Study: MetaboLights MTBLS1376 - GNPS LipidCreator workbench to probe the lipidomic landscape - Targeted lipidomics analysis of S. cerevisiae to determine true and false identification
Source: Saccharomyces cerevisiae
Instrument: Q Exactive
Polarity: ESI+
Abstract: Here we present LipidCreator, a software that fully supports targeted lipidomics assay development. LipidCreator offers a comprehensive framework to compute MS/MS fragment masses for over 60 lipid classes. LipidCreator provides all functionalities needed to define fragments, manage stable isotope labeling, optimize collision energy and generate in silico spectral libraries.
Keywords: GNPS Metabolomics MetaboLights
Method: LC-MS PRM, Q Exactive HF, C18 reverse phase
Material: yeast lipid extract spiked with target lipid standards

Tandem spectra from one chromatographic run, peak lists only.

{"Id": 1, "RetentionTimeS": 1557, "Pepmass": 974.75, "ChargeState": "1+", "ms2": {"68.57": 6,"75.33": 6,"76.98": 6,"204.56": 6,"226.95": 28,"264.95": 6,"362.93": 39,"430.91": 100,"461.57": 6,"498.90": 9,"566.89": 9,"690.77": 7,"712.68": 16,"712.75": 10}}

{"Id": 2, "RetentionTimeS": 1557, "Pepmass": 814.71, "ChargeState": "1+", "ms2": {"65.10": 6,"70.52": 6,"70.68": 6,"77.12": 5,"77.14": 7,"84.20": 6,"107.91": 7,"202.11": 6,"211.70": 100,"211.72": 63,"248.01": 5,"303.49": 17,"661.69": 5,"743.86": 6}}

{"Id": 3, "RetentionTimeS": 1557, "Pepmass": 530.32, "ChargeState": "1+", "ms2": {"60.63": 4,"68.34": 4,"99.04": 4,"123.69": 4,"133.09": 7,"165.09": 4,"211.96": 100,"220.36": 4,"257.21": 4,"291.23": 15,"359.21": 33,"485.35": 16,"495.44": 8,"530.37": 25}}

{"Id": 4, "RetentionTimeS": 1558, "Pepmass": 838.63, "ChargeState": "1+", "ms2": {"64.96": 5,"70.63": 5,"73.03": 8,"80.22": 5,"83.23": 5,"226.95": 45,"234.45": 6,"294.94": 9,"362.93": 82,"430.91": 100,"498.90": 22,"712.85": 20,"825.60": 5,"838.55": 6}}

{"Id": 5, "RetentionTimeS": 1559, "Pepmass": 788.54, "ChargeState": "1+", "ms2": {"58.27": 6,"65.47": 7,"74.35": 6,"134.62": 6,"184.07": 8,"211.95": 63,"211.96": 100,"357.16": 6,"448.83": 6,"516.82": 9,"560.77": 10,"628.75": 38,"638.98": 6,"693.23": 6}}

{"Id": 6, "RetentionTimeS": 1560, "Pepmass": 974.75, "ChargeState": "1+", "ms2": {"67.63": 7,"67.78": 7,"177.74": 7,"218.98": 7,"226.95": 27,"299.41": 7,"324.63": 7,"362.93": 62,"376.90": 7,"430.91": 100,"498.90": 40,"566.89": 9,"713.12": 13,"719.49": 7}}

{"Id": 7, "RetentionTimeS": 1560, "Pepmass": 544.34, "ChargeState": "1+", "ms2": {"65.66": 6,"73.72": 7,"75.68": 7,"88.53": 7,"211.77": 91,"211.79": 100,"216.58": 7,"231.44": 7,"269.70": 6,"303.49": 12,"303.50": 6,"360.72": 7,"395.92": 8,"411.31": 8}}

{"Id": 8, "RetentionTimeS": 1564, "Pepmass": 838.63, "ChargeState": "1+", "ms2": {"64.87": 5,"226.95": 59,"294.94": 17,"303.46": 10,"346.41": 4,"362.93": 80,"389.34": 4,"430.91": 100,"498.90": 8,"610.71": 4,"622.78": 5,"712.90": 8,"712.97": 7,"838.55": 5}}

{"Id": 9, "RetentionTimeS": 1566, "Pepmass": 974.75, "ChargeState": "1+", "ms2": {"67.72": 5,"97.08": 5,"103.10": 5,"226.95": 21,"294.94": 9,"303.47": 17,"362.93": 36,"430.91": 100,"498.90": 25,"566.89": 9,"673.09": 5,"690.77": 6,"712.53": 17,"904.03": 5}}

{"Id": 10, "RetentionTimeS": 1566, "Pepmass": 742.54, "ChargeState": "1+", "ms2": {"56.01": 5,"62.81": 5,"65.50": 5,"98.31": 5,"158.91": 5,"175.31": 5,"206.31": 4,"211.96": 100,"211.97": 17,"303.47": 16,"384.11": 4,"485.10": 5,"492.13": 5,"574.82": 5}}

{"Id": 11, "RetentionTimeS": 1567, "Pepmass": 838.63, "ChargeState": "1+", "ms2": {"62.29": 5,"70.50": 6,"73.52": 5,"97.39": 6,"161.79": 5,"226.95": 43,"294.94": 9,"303.47": 15,"362.93": 73,"430.91": 100,"498.90": 17,"588.79": 6,"701.00": 6,"712.77": 14}}

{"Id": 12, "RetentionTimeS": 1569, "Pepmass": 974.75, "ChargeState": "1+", "ms2": {"178.06": 5,"226.95": 24,"303.49": 23,"318.76": 7,"358.96": 6,"362.93": 47,"430.91": 100,"498.90": 33,"535.64": 5,"556.89": 6,"566.89": 20,"585.15": 6,"711.73": 19,"724.76": 7}}

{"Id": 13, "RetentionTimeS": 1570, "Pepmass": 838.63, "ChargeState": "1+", "ms2": {"64.94": 5,"70.59": 4,"73.03": 5,"73.70": 5,"90.98": 5,"93.40": 5,"130.50": 5,"226.95": 44,"294.94": 18,"362.93": 72,"430.91": 100,"498.90": 9,"661.79": 5,"712.98": 17}}

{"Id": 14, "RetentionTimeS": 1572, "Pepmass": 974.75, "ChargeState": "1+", "ms2": {"70.57": 6,"90.98": 6,"99.99": 6,"226.95": 32,"303.50": 12,"362.93": 46,"430.91": 100,"498.90": 39,"566.89": 18,"656.78": 6,"690.77": 8,"712.71": 10,"758.76": 6,"875.26": 7}}

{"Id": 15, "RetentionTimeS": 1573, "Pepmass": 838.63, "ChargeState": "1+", "ms2": {"67.66": 4,"73.75": 4,"162.06": 5,"226.95": 43,"294.94": 15,"303.49": 21,"362.93": 69,"387.01": 4,"430.91": 100,"473.95": 4,"498.90": 9,"634.62": 4,"712.96": 8,"838.55": 5}}

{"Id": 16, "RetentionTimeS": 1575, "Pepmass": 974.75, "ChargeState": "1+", "ms2": {"68.06": 5,"78.85": 5,"226.95": 24,"255.44": 4,"324.75": 4,"362.93": 43,"430.16": 5,"430.91": 100,"498.47": 5,"498.90": 25,"566.89": 13,"656.66": 5,"713.23": 5,"713.30": 20}}

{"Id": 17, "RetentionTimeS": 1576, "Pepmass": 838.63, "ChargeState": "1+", "ms2": {"99.27": 4,"109.25": 5,"136.78": 4,"158.96": 5,"187.25": 5,"226.95": 57,"294.94": 19,"362.93": 98,"430.91": 100,"498.90": 22,"588.79": 16,"711.98": 16,"723.90": 4,"831.00": 5}}

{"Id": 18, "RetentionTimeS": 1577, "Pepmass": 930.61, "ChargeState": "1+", "ms2": {"65.65": 4,"65.67": 4,"71.16": 4,"71.36": 5,"177.56": 4,"179.03": 4,"211.96": 100,"211.97": 13,"226.95": 5,"680.74": 16,"730.59": 4,"748.72": 7,"770.69": 6,"851.06": 4}}

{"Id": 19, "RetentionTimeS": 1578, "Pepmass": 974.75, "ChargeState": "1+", "ms2": {"81.05": 3,"96.32": 3,"144.58": 3,"158.96": 4,"181.96": 4,"211.96": 100,"226.95": 23,"262.06": 4,"362.93": 39,"430.91": 86,"498.90": 19,"551.46": 4,"566.89": 8,"746.51": 4}}

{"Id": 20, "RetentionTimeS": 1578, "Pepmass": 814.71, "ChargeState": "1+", "ms2": {"163.34": 6,"166.38": 6,"184.07": 8,"185.69": 5,"211.70": 56,"211.72": 100,"214.02": 5,"226.95": 6,"260.14": 5,"303.49": 18,"314.09": 6,"465.47": 6,"739.82": 5,"739.89": 6}}

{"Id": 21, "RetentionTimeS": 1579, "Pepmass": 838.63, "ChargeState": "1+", "ms2": {"67.66": 5,"70.57": 5,"73.03": 6,"77.37": 5,"78.10": 5,"158.96": 5,"226.95": 58,"294.94": 9,"362.93": 100,"430.91": 97,"498.90": 15,"588.79": 5,"640.67": 5,"712.94": 18}}

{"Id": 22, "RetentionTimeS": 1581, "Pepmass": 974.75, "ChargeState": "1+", "ms2": {"90.98": 8,"226.95": 25,"294.94": 7,"303.49": 21,"362.93": 55,"412.13": 5,"430.91": 100,"498.90": 33,"535.96": 5,"566.89": 10,"634.87": 7,"690.77": 5,"712.70": 10,"712.77": 6}}

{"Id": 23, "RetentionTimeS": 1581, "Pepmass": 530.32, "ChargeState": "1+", "ms2": {"65.65": 4,"73.03": 8,"133.09": 9,"180.98": 5,"205.11": 5,"209.12": 7,"211.95": 24,"211.97": 100,"303.49": 9,"307.35": 5,"359.21": 31,"485.35": 22,"495.44": 14,"530.37": 33}}

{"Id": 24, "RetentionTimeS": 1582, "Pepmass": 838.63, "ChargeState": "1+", "ms2": {"73.03": 5,"80.49": 4,"90.98": 4,"126.92": 4,"158.59": 4,"226.95": 44,"294.94": 6,"362.93": 70,"430.91": 100,"498.90": 17,"520.94": 4,"588.79": 7,"712.79": 5,"712.86": 16}}

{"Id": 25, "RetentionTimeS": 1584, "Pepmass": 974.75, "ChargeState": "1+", "ms2": {"70.67": 4,"104.32": 4,"185.26": 4,"226.95": 23,"249.82": 4,"294.94": 7,"303.46": 8,"362.93": 60,"430.91": 100,"498.90": 25,"566.89": 13,"666.01": 4,"713.08": 5,"713.14": 7}}

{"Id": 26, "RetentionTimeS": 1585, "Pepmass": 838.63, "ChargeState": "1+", "ms2": {"62.96": 4,"68.36": 5,"74.42": 4,"90.98": 5,"108.73": 4,"185.76": 4,"211.96": 97,"226.95": 52,"294.94": 6,"362.93": 97,"430.91": 100,"498.90": 19,"566.89": 5,"685.77": 4}}

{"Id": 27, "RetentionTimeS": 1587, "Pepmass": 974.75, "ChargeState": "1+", "ms2": {"185.10": 4,"226.95": 22,"294.94": 6,"303.49": 25,"341.25": 4,"362.93": 44,"392.08": 5,"430.91": 100,"498.90": 34,"566.89": 17,"690.77": 5,"712.60": 6,"712.67": 9,"925.45": 4}}

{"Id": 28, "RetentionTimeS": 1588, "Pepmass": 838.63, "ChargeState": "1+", "ms2": {"75.46": 3,"113.85": 4,"143.16": 4,"226.95": 46,"236.58": 3,"294.94": 18,"362.93": 78,"430.91": 100,"498.90": 18,"515.41": 4,"588.79": 4,"602.22": 4,"623.00": 4,"712.97": 12}}

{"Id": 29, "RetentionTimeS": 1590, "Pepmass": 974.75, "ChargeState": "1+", "ms2": {"90.50": 4,"90.98": 5,"124.44": 5,"125.53": 4,"158.96": 5,"226.95": 19,"303.49": 22,"362.93": 43,"430.91": 100,"498.90": 30,"566.89": 18,"690.77": 4,"712.52": 5,"712.58": 6}}

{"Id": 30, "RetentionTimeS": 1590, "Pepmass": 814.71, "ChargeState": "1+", "ms2": {"72.48": 6,"73.97": 7,"84.36": 7,"86.59": 7,"112.03": 6,"154.83": 7,"158.96": 8,"184.07": 10,"211.70": 90,"211.72": 100,"303.47": 15,"396.13": 7,"398.65": 7,"758.25": 7}}

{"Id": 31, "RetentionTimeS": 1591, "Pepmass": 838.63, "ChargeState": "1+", "ms2": {"73.03": 4,"87.25": 4,"136.22": 4,"136.66": 4,"158.96": 4,"226.95": 41,"294.94": 20,"303.50": 7,"362.93": 88,"430.91": 100,"498.90": 14,"588.79": 4,"712.70": 4,"712.76": 8}}

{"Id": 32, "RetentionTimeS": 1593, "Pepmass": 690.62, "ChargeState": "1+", "ms2": {"62.90": 4,"63.01": 4,"75.18": 4,"129.03": 4,"137.22": 4,"152.22": 4,"155.20": 4,"206.63": 4,"211.95": 16,"211.96": 100,"286.26": 4,"517.09": 4,"601.08": 4,"622.78": 24}}

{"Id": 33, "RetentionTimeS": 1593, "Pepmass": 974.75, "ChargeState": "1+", "ms2": {"67.65": 3,"67.85": 3,"70.64": 3,"73.87": 3,"76.25": 3,"158.96": 5,"226.95": 22,"245.47": 4,"343.01": 3,"362.93": 44,"430.91": 100,"498.90": 33,"566.89": 12,"711.70": 13}}

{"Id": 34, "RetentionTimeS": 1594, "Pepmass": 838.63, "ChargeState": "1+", "ms2": {"67.75": 4,"104.11": 4,"162.31": 3,"184.13": 3,"226.95": 52,"231.32": 3,"294.94": 21,"303.49": 21,"362.93": 92,"430.91": 100,"498.90": 19,"712.92": 13,"828.12": 3,"838.55": 5}}

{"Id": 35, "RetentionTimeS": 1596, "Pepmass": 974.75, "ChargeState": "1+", "ms2": {"103.77": 3,"158.96": 3,"226.95": 18,"303.49": 15,"362.93": 43,"430.91": 100,"498.90": 27,"555.14": 3,"566.89": 13,"634.88": 4,"690.77": 4,"712.70": 13,"821.48": 3,"946.86": 3}}

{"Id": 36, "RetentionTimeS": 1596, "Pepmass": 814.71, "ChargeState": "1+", "ms2": {"73.74": 6,"73.77": 6,"91.00": 6,"184.07": 20,"197.54": 6,"211.70": 70,"211.72": 100,"226.95": 11,"236.18": 6,"303.47": 11,"307.64": 5,"322.22": 6,"325.98": 6,"742.93": 7}}

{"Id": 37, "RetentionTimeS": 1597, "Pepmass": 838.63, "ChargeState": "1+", "ms2": {"70.42": 4,"70.64": 4,"73.03": 4,"80.54": 4,"89.06": 4,"99.10": 4,"158.96": 6,"226.95": 48,"294.94": 5,"362.93": 89,"380.78": 4,"430.91": 100,"498.90": 17,"712.93": 14}}

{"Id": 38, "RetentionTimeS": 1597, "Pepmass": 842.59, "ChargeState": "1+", "ms2": {"60.47": 6,"65.46": 7,"71.33": 7,"77.91": 6,"211.95": 100,"211.97": 69,"226.95": 7,"303.49": 11,"401.10": 7,"589.95": 6,"628.90": 7,"736.75": 6,"772.40": 7,"842.96": 7}}

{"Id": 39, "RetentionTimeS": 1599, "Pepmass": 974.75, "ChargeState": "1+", "ms2": {"76.91": 4,"151.09": 3,"226.95": 23,"294.94": 5,"362.93": 46,"430.91": 100,"498.90": 32,"566.89": 17,"592.77": 4,"625.48": 4,"656.78": 3,"690.77": 5,"713.30": 9,"724.76": 6}}

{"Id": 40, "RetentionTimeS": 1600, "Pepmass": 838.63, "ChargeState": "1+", "ms2": {"70.62": 4,"70.69": 4,"77.11": 4,"90.98": 4,"190.05": 4,"226.95": 47,"294.94": 14,"362.93": 81,"430.91": 100,"498.90": 15,"566.89": 5,"588.79": 7,"712.52": 13,"730.79": 4}}

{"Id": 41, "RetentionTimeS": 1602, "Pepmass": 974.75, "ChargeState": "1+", "ms2": {"183.14": 4,"211.95": 37,"211.96": 66,"226.95": 29,"294.94": 5,"362.93": 54,"428.44": 4,"430.91": 100,"435.94": 4,"481.99": 4,"498.90": 37,"566.89": 16,"656.78": 15,"690.77": 7}}

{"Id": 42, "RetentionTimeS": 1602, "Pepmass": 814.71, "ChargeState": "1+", "ms2": {"103.96": 5,"152.75": 4,"172.71": 5,"176.11": 5,"184.07": 5,"211.71": 100,"211.72": 37,"303.49": 12,"375.74": 5,"474.87": 4,"603.10": 5,"676.63": 5,"685.65": 5,"703.38": 5}}

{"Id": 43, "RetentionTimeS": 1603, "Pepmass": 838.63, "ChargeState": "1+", "ms2": {"61.72": 3,"65.02": 3,"66.55": 3,"69.04": 3,"70.32": 3,"90.98": 4,"170.02": 3,"226.95": 52,"294.94": 15,"303.47": 19,"362.93": 94,"430.91": 100,"498.90": 13,"712.96": 17}}

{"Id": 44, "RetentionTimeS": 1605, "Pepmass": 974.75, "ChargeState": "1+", "ms2": {"67.53": 3,"90.98": 3,"122.32": 3,"226.95": 21,"306.15": 3,"315.91": 3,"362.93": 53,"430.91": 100,"498.90": 32,"566.89": 7,"599.44": 4,"690.77": 5,"712.74": 13,"747.47": 3}}

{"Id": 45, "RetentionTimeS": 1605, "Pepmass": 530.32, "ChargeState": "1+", "ms2": {"65.64": 5,"73.03": 9,"84.96": 5,"133.09": 8,"137.01": 5,"209.12": 5,"211.95": 28,"211.96": 100,"291.23": 10,"359.21": 48,"360.79": 5,"485.35": 10,"495.44": 5,"530.37": 31}}

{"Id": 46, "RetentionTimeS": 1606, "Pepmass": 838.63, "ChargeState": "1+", "ms2": {"65.03": 3,"67.77": 3,"90.98": 3,"158.96": 3,"226.95": 45,"294.94": 17,"303.47": 13,"362.93": 79,"430.91": 100,"498.90": 11,"566.89": 3,"712.88": 5,"838.55": 3}}

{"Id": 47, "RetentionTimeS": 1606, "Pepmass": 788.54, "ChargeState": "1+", "ms2": {"65.57": 4,"65.57": 4,"65.58": 5,"184.07": 5,"211.96": 100,"226.95": 6,"448.83": 8,"516.82": 18,"560.76": 7,"584.81": 4,"628.75": 18,"699.18": 4,"701.00": 4,"788.94": 4}}

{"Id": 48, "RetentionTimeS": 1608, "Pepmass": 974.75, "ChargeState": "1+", "ms2": {"226.95": 35,"294.94": 4,"303.47": 11,"362.93": 46,"430.91": 100,"496.34": 3,"498.90": 36,"566.89": 15,"634.88": 3,"690.77": 4,"707.39": 3,"713.10": 6,"713.17": 6,"972.97": 3}}

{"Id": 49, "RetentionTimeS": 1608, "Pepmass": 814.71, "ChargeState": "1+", "ms2": {"64.90": 4,"86.33": 4,"90.98": 5,"184.07": 5,"211.71": 100,"211.72": 16,"226.99": 4,"286.40": 4,"303.47": 14,"311.95": 4,"342.15": 4,"415.18": 4,"431.69": 4,"570.56": 4}}

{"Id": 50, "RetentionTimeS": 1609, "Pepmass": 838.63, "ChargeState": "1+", "ms2": {"65.59": 4,"73.03": 3,"158.96": 5,"162.49": 3,"211.96": 74,"226.95": 49,"294.94": 12,"362.93": 69,"430.91": 100,"441.15": 3,"498.90": 14,"588.79": 6,"628.39": 3,"747.36": 3}}

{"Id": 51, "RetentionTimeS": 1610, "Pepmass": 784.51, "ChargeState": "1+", "ms2": {"60.54": 7,"65.63": 7,"65.68": 7,"67.07": 8,"71.33": 7,"74.02": 8,"77.82": 7,"158.96": 9,"193.91": 8,"211.95": 84,"211.96": 100,"219.01": 7,"226.95": 31,"303.49": 19}}

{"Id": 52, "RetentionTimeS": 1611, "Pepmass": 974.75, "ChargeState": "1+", "ms2": {"226.95": 28,"294.94": 4,"303.47": 12,"362.93": 49,"430.91": 100,"498.90": 31,"562.16": 3,"566.89": 20,"656.78": 3,"690.77": 5,"712.63": 5,"712.70": 6,"724.77": 4,"780.59": 4}}

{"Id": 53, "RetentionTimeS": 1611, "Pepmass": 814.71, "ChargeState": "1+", "ms2": {"63.03": 5,"77.77": 5,"89.28": 5,"122.53": 6,"158.96": 6,"184.07": 6,"211.95": 100,"211.97": 33,"226.95": 6,"259.01": 5,"266.50": 5,"303.49": 12,"649.18": 5,"733.68": 5}}

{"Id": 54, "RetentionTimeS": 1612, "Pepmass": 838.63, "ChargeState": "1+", "ms2": {"158.96": 3,"226.95": 44,"294.94": 11,"362.93": 86,"430.91": 100,"498.90": 12,"712.92": 7}}

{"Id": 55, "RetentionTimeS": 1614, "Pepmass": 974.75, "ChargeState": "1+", "ms2": {"226.95": 22,"294.94": 4,"362.93": 41,"430.91": 100,"498.90": 23,"566.89": 14,"690.77": 5,"712.37": 8}}

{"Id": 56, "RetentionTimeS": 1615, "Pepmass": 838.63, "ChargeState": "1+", "ms2": {"158.96": 3,"226.95": 49,"294.94": 10,"362.93": 76,"430.91": 100,"498.90": 20,"566.89": 4,"712.79": 10}}

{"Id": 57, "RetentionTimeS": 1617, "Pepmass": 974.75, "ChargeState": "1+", "ms2": {"90.98": 4,"158.96": 4,"226.95": 19,"294.94": 5,"303.49": 14,"362.93": 50,"430.91": 100,"498.90": 34,"566.89": 16,"634.88": 4,"690.77": 4,"712.31": 8}}

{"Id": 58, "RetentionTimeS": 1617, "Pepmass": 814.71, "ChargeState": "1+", "ms2": {"77.10": 4,"77.28": 4,"80.77": 5,"128.45": 4,"158.96": 5,"179.93": 4,"184.07": 8,"211.71": 100,"211.72": 20,"226.95": 17,"288.38": 4,"299.61": 4,"303.49": 12,"307.27": 4}}

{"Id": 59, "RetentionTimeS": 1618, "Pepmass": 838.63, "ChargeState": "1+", "ms2": {"158.96": 3,"226.95": 48,"294.94": 13,"362.93": 82,"430.91": 100,"498.90": 20,"566.89": 4,"712.98": 10}}

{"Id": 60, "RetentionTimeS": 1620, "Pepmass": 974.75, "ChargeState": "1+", "ms2": {"90.98": 3,"158.96": 4,"226.95": 26,"303.49": 13,"362.93": 49,"430.91": 100,"430.95": 4,"498.90": 37,"566.89": 20,"634.88": 3,"690.77": 3,"712.70": 5,"724.77": 3}}
